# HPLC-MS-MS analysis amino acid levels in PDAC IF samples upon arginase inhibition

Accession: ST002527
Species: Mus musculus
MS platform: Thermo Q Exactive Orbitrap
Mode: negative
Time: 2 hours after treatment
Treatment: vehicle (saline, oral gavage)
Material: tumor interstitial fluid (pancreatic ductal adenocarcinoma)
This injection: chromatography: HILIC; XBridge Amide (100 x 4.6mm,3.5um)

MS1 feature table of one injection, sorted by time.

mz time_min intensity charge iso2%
342.248 3.69 2.1e5 - -
248.974 3.69 1.6e5 - -
164.072 3.69 1.6e5 - -
136.040 3.69 1.6e5 - -
60.019 3.69 1.5e5 - -
138.020 3.69 1.3e5 - -
333.221 3.69 1.3e5 - -
133.006 3.69 9.4e4 - -
239.077 3.69 9.0e4 - -
178.881 3.69 8.1e4 - -
120.070 3.69 6.3e4 - -
247.170 3.71 5.1e5 1 -
213.186 3.71 3.7e5 - -
430.014 3.71 3.6e5 - -
91.030 3.71 2.3e5 - -
431.051 3.71 2.1e5 - -
299.026 3.71 1.3e5 - -
82.030 3.71 9.3e4 - -
235.171 3.71 6.8e4 - -
339.145 3.73 6.5e5 1 -
317.213 3.73 5.6e5 1 -
376.997 3.73 5.3e5 - -
151.040 3.73 4.6e5 - -
307.228 3.73 2.7e5 - -
211.170 3.73 2.0e5 - -
344.154 3.73 1.6e5 - -
128.053 3.73 1.1e5 - -
311.151 3.73 1.0e5 - -
117.075 3.73 1.0e5 - -
99.045 3.73 6.9e4 - -
136.017 3.73 5.9e4 - -
221.155 3.76 5.2e5 - -
405.229 3.76 3.0e5 1 -
378.994 3.76 1.7e5 - -
155.071 3.76 1.3e5 - -
169.878 3.76 1.0e5 - -
173.118 3.76 6.4e4 - -
113.061 3.76 6.3e4 - -
445.332 3.76 4.9e4 - -
245.140 3.78 1.9e5 - -
